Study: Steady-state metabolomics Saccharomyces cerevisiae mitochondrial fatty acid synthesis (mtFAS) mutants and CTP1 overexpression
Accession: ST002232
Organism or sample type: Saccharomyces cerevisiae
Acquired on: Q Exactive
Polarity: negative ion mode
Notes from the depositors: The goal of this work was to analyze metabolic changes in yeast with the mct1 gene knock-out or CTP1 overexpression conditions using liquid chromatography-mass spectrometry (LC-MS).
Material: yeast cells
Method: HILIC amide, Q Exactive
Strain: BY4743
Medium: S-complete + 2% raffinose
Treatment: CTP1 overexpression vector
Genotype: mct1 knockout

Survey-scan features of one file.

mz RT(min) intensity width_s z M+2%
131.045 1.99 3.8e6 2 - -
196.063 1.99 1.1e7 3 - -
237.089 1.99 9.7e6 3 - -
134.895 1.99 8.8e6 1 - -
187.063 1.99 8.4e6 3 - -
182.047 1.99 7.7e6 1 - -
252.100 1.99 7.0e6 3 - -
214.074 1.99 6.7e6 3 - -
200.058 1.99 5.8e6 1 - -
170.047 1.99 5.7e6 3 - -
238.085 1.99 3.7e6 1 - -
264.100 1.99 3.5e6 3 - -
222.079 1.99 3.3e6 4 - -
144.046 2.00 1.9e7 4 1 -
223.061 2.00 8.3e6 4 - -
419.140 2.00 4.1e6 4 1 -
244.138 2.00 3.1e6 4 - -
215.165 2.00 1.7e7 3 - -
173.118 2.00 5.3e6 4 - -
489.213 2.00 4.0e6 4 - -
441.337 2.00 3.9e6 3 1 -
297.147 2.00 3.7e6 4 - -
141.021 2.01 5.2e6 2 - -
121.030 2.01 4.0e6 2 - -
155.037 2.01 1.1e7 3 - -
104.026 2.01 4.5e6 1 - -
146.047 2.01 3.5e6 1 - -
472.198 2.02 3.1e6 5 - -
285.243 2.02 1.4e7 3 1 -
171.139 2.02 1.3e7 3 1 -
230.086 2.02 6.4e6 3 - -
241.181 2.02 4.7e6 4 - -
343.285 2.02 3.6e6 4 - -
489.370 2.02 3.1e6 2 - -
89.015 2.03 1.1e7 1 - -
107.025 2.03 9.6e6 4 - -
120.021 2.03 7.6e6 1 - -
143.037 2.03 7.1e6 1 - -
159.031 2.03 6.7e6 1 - -
117.021 2.03 5.2e6 1 - -
108.021 2.03 4.4e6 1 - -
133.052 2.04 2.0e7 4 1 -
172.063 2.04 1.8e7 1 1 -
147.068 2.04 1.6e7 2 - -
116.026 2.04 1.5e7 1 - -
186.079 2.04 1.5e7 4 - -
92.026 2.04 1.5e7 1 - -
146.036 2.04 1.4e7 1 - -
124.052 2.04 1.4e7 10 - -
122.036 2.04 1.4e7 1 - -
225.089 2.04 1.3e7 1 1 -
198.079 2.04 1.3e7 4 1 -
213.089 2.04 1.2e7 1 - -
136.052 2.04 1.1e7 1 - -
155.037 2.04 1.0e7 1 - -
196.063 2.04 1.0e7 1 - -
175.063 2.04 9.9e6 4 - -
184.063 2.04 9.5e6 1 - -
93.010 2.04 9.2e6 2 - -
173.047 2.04 9.0e6 1 - -
156.057 2.04 8.9e6 4 - -
150.067 2.04 8.3e6 10 - -
161.047 2.04 7.5e6 2 - -
169.052 2.04 7.3e6 1 - -
149.047 2.04 7.2e6 1 - -
82.030 2.04 7.0e6 1 - -
211.074 2.04 6.8e6 1 - -
158.047 2.04 6.7e6 1 - -
182.047 2.04 6.7e6 1 - -
95.025 2.04 6.4e6 4 - -
170.047 2.04 5.4e6 1 - -
115.030 2.04 5.0e6 4 - -
110.036 2.04 5.0e6 4 - -
223.074 2.04 5.0e6 1 - -
205.073 2.04 4.6e6 3 - -
174.079 2.04 4.6e6 4 - -
181.052 2.04 4.0e6 2 - -
104.026 2.04 3.9e6 1 - -
135.068 2.04 3.5e6 1 - -
199.063 2.04 3.5e6 2 - -
134.060 2.04 3.5e6 1 - -
199.074 2.04 3.3e6 1 - -
255.100 2.04 3.3e6 1 - -
185.047 2.04 3.3e6 3 - -
111.020 2.04 3.3e6 4 - -
148.063 2.04 3.3e6 4 - -
172.052 2.04 3.2e6 1 - -
287.223 2.04 1.9e7 3 1 -
274.075 2.04 1.3e7 3 - -
256.192 2.04 8.9e6 3 1 -
144.046 2.04 7.5e6 2 - -
184.044 2.04 6.7e6 2 - -
463.166 2.04 4.1e6 3 - -
253.144 2.04 4.0e6 2 - -
629.169 2.04 3.1e6 3 1 -
209.155 2.05 7.3e6 2 1 -
291.044 2.05 5.2e6 3 1 -
509.288 2.05 3.6e6 4 1 -
157.124 2.06 1.4e7 2 1 -
187.134 2.07 1.3e7 3 1 -
108.057 2.07 4.7e6 10 - -
239.105 2.07 4.4e6 2 - -
227.105 2.07 3.8e6 2 - -
224.094 2.07 3.6e6 4 - -
148.052 2.08 1.4e7 4 - -
146.073 2.08 9.0e6 4 - -
173.083 2.08 7.6e6 7 - -
82.030 2.08 7.1e6 2 - -
185.083 2.08 7.1e6 4 - -
96.057 2.08 6.9e6 4 - -
119.025 2.08 6.8e6 1 - -
160.052 2.08 6.7e6 3 - -
161.084 2.08 6.7e6 4 - -
147.031 2.08 6.1e6 1 - -
212.094 2.08 5.4e6 4 - -
158.073 2.08 4.2e6 4 - -
81.046 2.08 3.9e6 12 - -
228.089 2.08 3.8e6 4 - -
188.094 2.08 3.6e6 4 - -
162.079 2.08 3.6e6 2 - -
164.047 2.08 3.6e6 7 - -
117.021 2.08 3.5e6 1 - -
243.196 2.09 1.3e7 3 1 -
313.238 2.09 1.2e7 4 1 -
479.160 2.09 1.2e7 3 1 -
427.322 2.09 1.1e7 3 1 -
315.100 2.09 1.1e7 3 1 -
257.212 2.09 9.3e6 3 - -
143.108 2.09 5.9e6 2 - -
481.257 2.09 5.4e6 3 1 -
213.150 2.09 3.7e6 4 - -
483.273 2.09 3.6e6 3 - -
147.068 2.10 1.5e7 4 - -
158.047 2.10 9.0e6 2 - -
159.031 2.10 8.1e6 3 - -
117.021 2.10 5.9e6 3 - -
108.021 2.10 5.5e6 3 - -
188.058 2.10 5.3e6 2 - -
130.046 2.10 4.7e6 3 - -
181.052 2.10 4.7e6 2 - -
135.031 2.10 4.0e6 7 - -
187.074 2.10 3.9e6 2 - -
121.029 2.10 3.7e6 2 - -
229.084 2.10 3.6e6 3 - -
118.005 2.10 3.6e6 1 - -
226.074 2.10 3.3e6 3 - -
582.270 2.11 5.0e6 3 - -
165.056 2.11 4.3e6 5 - -
434.310 2.11 3.1e6 4 - -
82.954 2.11 1.3e7 2 - -
119.062 2.11 3.7e6 7 - -
212.058 2.11 3.2e6 2 - -
116.026 2.12 1.7e7 3 - -
144.057 2.12 1.5e7 3 - -
89.015 2.12 1.1e7 3 - -
136.052 2.12 1.1e7 3 - -
183.068 2.12 9.8e6 3 - -
155.037 2.12 9.7e6 2 - -
210.079 2.12 8.7e6 3 - -
237.089 2.12 8.3e6 3 1 -
143.037 2.12 8.1e6 3 - -
182.047 2.12 7.7e6 2 - -
147.031 2.12 7.7e6 3 - -
170.047 2.12 6.8e6 2 - -
189.078 2.12 6.5e6 3 - -
82.030 2.12 6.3e6 2 - -
177.078 2.12 6.3e6 3 - -
202.074 2.12 5.9e6 3 - -
158.036 2.12 5.4e6 3 - -
223.074 2.12 4.4e6 3 - -
150.031 2.12 3.5e6 5 - -
251.105 2.12 3.4e6 3 - -
264.100 2.12 3.4e6 2 - -
561.284 2.13 7.9e6 3 1 29
235.088 2.13 3.7e6 3 - -
433.307 2.13 1.1e7 4 - -
457.332 2.13 8.7e6 2 1 -
443.171 2.13 5.9e6 2 1 -
605.310 2.13 3.9e6 2 1 35
121.030 2.13 3.4e6 3 - -
337.123 2.13 3.3e6 3 1 -
303.138 2.13 3.2e6 3 - -
149.061 2.14 1.8e7 8 1 -
725.425 2.14 1.0e7 3 1 -
285.207 2.14 8.1e6 3 1 -
771.530 2.14 5.8e6 3 1 16
445.187 2.14 5.0e6 3 1 -
807.503 2.14 4.8e6 3 1 -
299.223 2.14 3.9e6 3 - -
329.233 2.14 3.5e6 3 - -
371.244 2.14 3.4e6 3 - -
167.062 2.14 3.1e6 3 - -
788.545 2.14 4.2e6 3 1 -
686.477 2.14 3.7e6 3 1 -
215.165 2.14 3.3e6 4 - -
506.325 2.15 1.7e7 4 1 -
496.268 2.15 5.7e6 3 1 -
566.346 2.16 9.1e6 3 - -
464.278 2.16 7.4e6 4 1 -
435.252 2.16 4.7e6 3 - -
